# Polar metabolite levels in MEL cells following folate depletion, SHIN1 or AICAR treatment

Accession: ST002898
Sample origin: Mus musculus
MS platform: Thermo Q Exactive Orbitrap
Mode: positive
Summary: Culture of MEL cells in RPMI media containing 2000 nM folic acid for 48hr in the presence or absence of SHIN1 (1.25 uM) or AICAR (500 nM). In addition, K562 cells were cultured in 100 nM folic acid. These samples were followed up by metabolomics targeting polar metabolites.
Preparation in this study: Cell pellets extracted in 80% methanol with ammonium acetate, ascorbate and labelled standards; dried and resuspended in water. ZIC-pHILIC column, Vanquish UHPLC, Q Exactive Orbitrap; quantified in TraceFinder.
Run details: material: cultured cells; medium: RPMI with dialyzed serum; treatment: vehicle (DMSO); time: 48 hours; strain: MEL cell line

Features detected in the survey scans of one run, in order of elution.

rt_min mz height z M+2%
17.97 547.835 3.5e5 - -
17.99 652.767 6.8e5 - -
17.99 620.825 6.0e5 - -
17.99 662.817 5.3e5 - -
17.99 704.808 4.5e5 - -
17.99 673.806 4.4e5 - -
17.99 600.816 4.1e5 - -
17.99 777.798 3.7e5 - -
17.99 830.781 3.6e5 - -
17.99 757.789 3.6e5 - -
17.99 735.808 3.5e5 - -
17.99 569.816 3.4e5 - -
17.99 443.842 3.2e5 - -
17.99 613.779 3.0e5 - -
17.99 622.797 3.0e5 - -
17.99 715.798 2.9e5 - -
18.01 608.777 9.9e5 - -
18.01 609.834 5.4e5 - -
18.01 736.750 4.9e5 - -
18.01 651.825 4.0e5 - -
18.01 788.790 4.0e5 - -
18.01 589.825 3.8e5 - -
18.01 631.816 3.8e5 - -
18.01 642.807 3.7e5 - -
18.01 454.833 3.4e5 - -
18.01 485.834 3.1e5 2 -
18.04 714.767 7.2e5 - -
18.04 816.786 4.7e5 - -
18.04 820.733 4.2e5 - -
18.04 549.807 3.5e5 - -
18.04 746.799 3.5e5 - -
18.04 578.834 3.3e5 - -
18.06 568.785 2.1e6 - -
18.06 524.821 1.2e6 1 8
18.06 670.804 1.1e6 - -
18.06 648.822 9.8e5 - -
18.06 692.785 9.2e5 - -
18.06 630.785 9.0e5 - -
18.06 674.749 8.8e5 - -
18.06 732.804 7.1e5 - -
18.06 436.841 6.1e5 - -
18.06 754.785 5.6e5 - -
18.06 798.750 4.9e5 - -
18.06 838.767 4.7e5 - -
18.06 776.767 3.7e5 - -
18.06 626.839 3.5e5 - -
18.06 780.713 3.4e5 - -
18.06 516.834 3.2e5 - -
18.07 440.839 2.3e6 - -
18.07 502.813 2.1e6 1 -
18.07 480.857 1.5e6 - -
18.08 564.839 1.1e6 - -
18.08 608.803 1.0e6 - -
18.08 398.846 4.7e5 - -
18.08 374.867 4.0e5 - -
18.11 502.839 1.6e6 - -
18.11 586.822 1.1e6 - -
18.11 144.921 4.2e5 - -
18.11 128.993 3.5e5 - -
18.11 814.723 2.9e5 - -
18.11 546.803 9.9e5 - -
18.11 330.877 9.2e5 - -
18.13 312.892 2.0e6 1 6
18.13 224.913 2.0e6 - -
18.13 268.902 1.7e6 1 7
18.13 542.858 1.3e6 1 -
18.13 396.874 1.3e6 1 -
18.13 584.759 1.1e6 - -
18.13 518.813 8.4e5 - -
18.13 540.795 7.7e5 1 17
18.13 562.777 5.9e5 - -
18.13 686.777 5.6e5 - -
18.13 624.750 5.4e5 - -
18.13 668.741 5.3e5 - -
18.13 708.759 4.8e5 - -
18.13 690.722 4.3e5 - -
18.13 730.743 4.1e5 - -
18.13 748.776 3.6e5 - -
18.13 770.759 3.1e5 - -
18.16 478.795 2.3e6 1 14
18.16 456.813 1.2e6 1 15
18.16 518.787 1.2e6 - -
18.16 496.831 9.6e5 1 -
18.16 558.831 7.4e5 - -
18.16 580.814 6.9e5 - -
18.16 228.910 6.9e5 - -
18.16 602.796 6.8e5 - -
18.16 600.733 6.2e5 - -
18.16 128.950 5.7e5 - -
18.16 624.776 5.4e5 - -
18.16 646.759 5.2e5 - -
18.16 664.795 4.9e5 - -
18.16 684.714 3.2e5 - -
18.18 434.831 1.3e6 1 12
18.18 308.856 1.2e6 - -
18.18 640.750 3.5e5 - -
18.18 578.751 3.4e5 - -
18.18 556.769 3.4e5 - -
18.18 662.733 3.3e5 - -
18.18 702.751 3.2e5 - -
